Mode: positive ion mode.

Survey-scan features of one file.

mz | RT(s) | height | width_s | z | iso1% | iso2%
141.961 | 223 | 5.3e1 | 11 | - | - | -
263.140 | 223 | 3.3e1 | 4 | - | - | -
186.956 | 223 | 3.1e1 | 5 | - | - | -
147.043 | 223 | 4.5e1 | 3 | - | - | -
606.306 | 225 | 1.7e1 | 3 | - | - | -
114.972 | 225 | 1.2e1 | 7 | - | - | -
130.968 | 225 | 6.5e1 | 50 | - | - | -
111.985 | 226 | 1.7e1 | 10 | - | - | -
748.315 | 226 | 1.4e1 | 4 | - | - | -
111.019 | 227 | 3.3e1 | 13 | - | - | -
186.954 | 227 | 3.1e1 | 4 | - | - | -
130.008 | 227 | 1.5e1 | 8 | - | - | -
406.160 | 228 | 6.7e1 | 11 | - | - | -
743.194 | 228 | 6.4e1 | 7 | - | - | -
110.016 | 228 | 1.3e1 | 3 | - | - | -
681.067 | 229 | 4.9e1 | 3 | - | - | -
1742.439 | 229 | 4.8e1 | 3 | - | - | -
338.550 | 229 | 2.9e1 | 4 | - | - | -
1743.415 | 229 | 2.7e1 | 3 | - | - | -
1795.351 | 229 | 2.3e1 | 3 | - | - | -
318.204 | 229 | 2.3e1 | 3 | - | - | -
679.073 | 229 | 1.4e1 | 4 | - | - | -
680.063 | 229 | 6.6e1 | 4 | - | - | -
585.173 | 229 | 3.4e1 | 4 | - | - | -
495.299 | 229 | 1.6e1 | 6 | - | - | -
341.138 | 229 | 1.4e1 | 4 | - | - | -
729.203 | 231 | 1.7e1 | 3 | - | - | -
933.245 | 231 | 2.0e1 | 4 | - | - | -
603.119 | 232 | 4.5e1 | 5 | - | - | -
1216.186 | 232 | 2.9e1 | 3 | - | - | -
614.143 | 232 | 4.9e1 | 3 | - | - | -
1218.227 | 232 | 2.2e1 | 4 | - | - | -
598.144 | 232 | 1.5e1 | 3 | - | - | -
288.195 | 233 | 2.1e1 | 2 | - | - | -
1183.226 | 233 | 5.2e1 | 3 | - | - | -
1726.432 | 233 | 4.8e1 | 2 | - | - | -
407.170 | 233 | 1.7e1 | 4 | - | - | -
1182.203 | 234 | 5.5e1 | 2 | - | - | -
600.109 | 234 | 5.0e1 | 3 | 1 | 52 | -
618.064 | 234 | 3.9e1 | 3 | - | - | -
1764.341 | 234 | 1.6e1 | 4 | - | - | -
379.158 | 234 | 1.3e1 | 3 | - | - | -
723.081 | 235 | 6.8e1 | 3 | - | - | -
158.004 | 235 | 1.5e1 | 4 | - | - | -
167.140 | 235 | 1.5e1 | 2 | - | - | -
385.126 | 235 | 6.7e1 | 4 | - | - | -
427.173 | 235 | 1.3e1 | 3 | - | - | -
524.155 | 236 | 4.5e1 | 3 | - | - | -
615.334 | 236 | 3.0e1 | 4 | - | - | -
1832.468 | 236 | 6.6e1 | 2 | - | - | -
644.148 | 236 | 5.5e1 | 3 | - | - | -
263.140 | 236 | 1.2e1 | 2 | - | - | -
633.140 | 237 | 4.9e1 | 3 | - | - | -
612.387 | 237 | 4.1e1 | 4 | - | - | -
625.141 | 237 | 3.1e1 | 3 | 1 | 52 | -
649.103 | 237 | 2.8e1 | 4 | - | - | -
663.072 | 237 | 2.8e1 | 3 | - | - | -
675.781 | 237 | 1.6e1 | 3 | - | - | -
333.042 | 237 | 3.0e1 | 3 | - | - | -
628.160 | 237 | 1.5e1 | 6 | - | - | -
787.199 | 238 | 4.8e1 | 2 | - | - | -
339.099 | 238 | 1.4e1 | 3 | - | - | -
128.953 | 238 | 5.2e1 | 9 | - | - | -
111.983 | 238 | 1.1e1 | 2 | - | - | -
325.139 | 239 | 3.7e1 | 3 | - | - | -
175.148 | 239 | 4.8e1 | 4 | - | - | -
177.051 | 239 | 3.0e1 | 2 | - | - | -
186.956 | 239 | 2.9e1 | 7 | - | - | -
349.160 | 239 | 1.4e1 | 6 | - | - | -
582.154 | 240 | 6.1e1 | 4 | - | - | -
111.021 | 240 | 3.1e1 | 6 | - | - | -
353.189 | 241 | 1.7e1 | 3 | - | - | -
442.125 | 242 | 5.9e1 | 3 | - | - | -
406.189 | 242 | 3.7e1 | 4 | - | - | -
207.139 | 242 | 3.7e1 | 3 | - | - | -
411.199 | 242 | 2.2e1 | 3 | - | - | -
115.969 | 242 | 1.2e1 | 3 | - | - | -
110.022 | 242 | 1.2e1 | 5 | - | - | -
127.076 | 243 | 4.9e1 | 3 | - | - | -
112.015 | 243 | 1.5e1 | 12 | - | - | -
416.223 | 243 | 3.4e1 | 4 | - | - | -
130.005 | 243 | 1.1e1 | 5 | - | - | -
664.074 | 244 | 6.7e1 | 4 | 1 | 67 | -
619.072 | 244 | 5.3e1 | 3 | - | - | -
603.113 | 244 | 3.4e1 | 3 | - | - | -
593.126 | 244 | 3.1e1 | 4 | - | - | -
618.067 | 245 | 6.8e1 | 3 | - | - | -
1183.219 | 245 | 5.6e1 | 2 | - | - | -
592.104 | 245 | 5.2e1 | 2 | - | - | -
729.200 | 245 | 1.8e1 | 4 | - | - | -
304.167 | 246 | 4.2e1 | 3 | - | - | -
470.247 | 247 | 3.9e1 | 3 | - | - | -
141.960 | 247 | 3.6e1 | 22 | - | - | -
592.258 | 247 | 2.7e1 | 6 | - | - | -
169.052 | 248 | 2.9e1 | 3 | - | - | -
502.022 | 248 | 2.5e1 | 3 | - | - | -
597.169 | 248 | 2.1e1 | 4 | - | - | -
159.100 | 249 | 4.5e1 | 3 | - | - | -
335.137 | 249 | 2.5e1 | 3 | - | - | -
111.018 | 249 | 3.4e1 | 21 | - | - | -
1067.173 | 249 | 2.8e1 | 3 | - | - | -
589.128 | 249 | 1.5e1 | 4 | - | - | -
610.252 | 250 | 6.3e1 | 8 | - | - | -
642.274 | 250 | 1.7e1 | 4 | - | - | -
587.132 | 250 | 6.1e1 | 3 | - | - | -
603.102 | 250 | 5.1e1 | 6 | - | - | -
592.604 | 250 | 4.9e1 | 3 | - | - | -
445.109 | 250 | 3.3e1 | 5 | - | - | -
664.064 | 251 | 6.0e1 | 3 | - | - | -
567.801 | 251 | 5.3e1 | 3 | - | - | -
591.601 | 251 | 4.7e1 | 4 | - | - | -
330.549 | 251 | 3.6e1 | 6 | - | - | -
618.555 | 251 | 2.1e1 | 3 | - | - | -
564.704 | 251 | 3.0e1 | 5 | - | - | -
199.062 | 253 | 2.6e1 | 3 | - | - | -
331.173 | 253 | 1.4e1 | 5 | - | - | -
128.954 | 253 | 4.7e1 | 13 | - | - | -
111.986 | 254 | 1.7e1 | 9 | - | - | -
459.274 | 254 | 1.5e1 | 4 | - | - | -
177.054 | 254 | 3.6e1 | 3 | - | - | -
655.186 | 254 | 3.6e1 | 2 | - | - | -
493.131 | 254 | 3.3e1 | 2 | - | - | -
113.962 | 255 | 4.0e1 | 7 | - | - | -
130.009 | 255 | 1.2e1 | 12 | - | - | -
347.067 | 255 | 1.4e1 | 3 | - | - | -
171.991 | 256 | 1.4e1 | 7 | - | - | -
237.189 | 256 | 6.5e1 | 5 | - | - | -
463.126 | 256 | 1.2e1 | 2 | - | - | -
1189.301 | 258 | 5.6e1 | 2 | - | - | -
633.109 | 258 | 3.6e1 | 6 | - | - | -
1211.305 | 258 | 3.5e1 | 3 | - | - | -
1839.372 | 258 | 2.2e1 | 3 | - | - | -
533.165 | 258 | 2.1e1 | 5 | - | - | -
617.145 | 258 | 6.7e1 | 3 | 1 | 42 | -
1837.382 | 258 | 5.4e1 | 3 | - | - | -
651.078 | 258 | 5.2e1 | 4 | - | - | -
653.075 | 258 | 1.8e1 | 3 | - | - | -
636.236 | 259 | 5.3e1 | 3 | - | - | -
537.217 | 259 | 1.6e1 | 6 | - | - | -
536.225 | 259 | 6.7e1 | 3 | - | - | -
619.120 | 259 | 2.8e1 | 5 | - | - | -
662.340 | 259 | 1.6e1 | 3 | - | - | -
566.147 | 260 | 2.6e1 | 3 | - | - | -
622.124 | 260 | 1.7e1 | 4 | - | - | -
279.173 | 260 | 5.4e1 | 2 | - | - | -
577.153 | 261 | 4.1e1 | 3 | - | - | -
110.016 | 261 | 1.3e1 | 6 | - | - | -
128.952 | 261 | 6.4e1 | 6 | - | - | -
186.960 | 261 | 3.2e1 | 6 | - | - | -
158.002 | 261 | 2.6e1 | 12 | - | - | -
130.006 | 261 | 1.4e1 | 5 | - | - | -
115.965 | 261 | 1.4e1 | 7 | - | - | -
612.148 | 262 | 2.4e1 | 4 | - | - | -
156.961 | 262 | 1.1e1 | 3 | - | - | -
105.036 | 263 | 6.8e1 | 3 | - | - | -
593.135 | 263 | 4.9e1 | 4 | - | - | -
798.129 | 263 | 4.4e1 | 2 | - | - | -
536.222 | 264 | 5.8e1 | 3 | - | - | -
112.019 | 264 | 1.4e1 | 6 | - | - | -
810.097 | 264 | 6.7e1 | 4 | - | - | -
755.176 | 264 | 5.5e1 | 3 | - | - | -
1514.402 | 264 | 3.7e1 | 2 | - | - | -
143.105 | 264 | 2.8e1 | 3 | - | - | -
1545.389 | 265 | 2.5e1 | 3 | - | - | -
1381.344 | 265 | 4.7e1 | 2 | - | - | -
1573.403 | 265 | 3.8e1 | 3 | - | - | -
1434.282 | 265 | 3.3e1 | 3 | 1 | 111 | -
485.235 | 265 | 1.5e1 | 4 | - | - | -
801.176 | 266 | 6.8e1 | 6 | - | - | -
841.115 | 266 | 5.3e1 | 5 | - | - | -
1464.278 | 266 | 4.6e1 | 3 | 1 | 111 | 78
652.127 | 266 | 2.8e1 | 4 | - | - | -
649.126 | 266 | 2.1e1 | 6 | - | - | -
647.163 | 266 | 4.9e1 | 4 | - | - | -
651.617 | 266 | 3.7e1 | 3 | - | - | -
809.157 | 266 | 2.5e1 | 4 | - | - | -
422.067 | 266 | 1.2e1 | 3 | - | - | -
219.100 | 267 | 5.8e1 | 3 | - | - | -
577.149 | 267 | 4.3e1 | 4 | - | - | -
340.048 | 267 | 2.3e1 | 4 | - | - | -
177.055 | 267 | 1.6e1 | 5 | - | - | -
678.578 | 267 | 1.3e1 | 2 | - | - | -
302.202 | 267 | 1.2e1 | 3 | - | - | -
629.482 | 267 | 1.4e1 | 2 | - | - | -
804.424 | 268 | 4.4e1 | 5 | - | - | -
804.755 | 268 | 3.0e1 | 3 | - | - | -
115.962 | 268 | 1.5e1 | 4 | - | - | -
736.733 | 269 | 6.8e1 | 4 | - | - | -
612.155 | 269 | 2.1e1 | 5 | - | - | -
141.958 | 269 | 4.0e1 | 4 | - | - | -
112.018 | 269 | 1.5e1 | 3 | - | - | -
346.234 | 270 | 2.7e1 | 3 | - | - | -
169.982 | 270 | 1.6e1 | 5 | - | - | -
102.013 | 270 | 1.4e1 | 7 | - | - | -
611.157 | 270 | 6.4e1 | 14 | 1 | 40 | -
211.096 | 270 | 2.3e1 | 3 | - | - | -
449.107 | 271 | 1.6e1 | 6 | - | - | -
772.199 | 271 | 4.8e1 | 4 | - | - | -
536.233 | 271 | 4.6e1 | 5 | - | - | -
699.139 | 272 | 1.8e1 | 4 | - | - | -
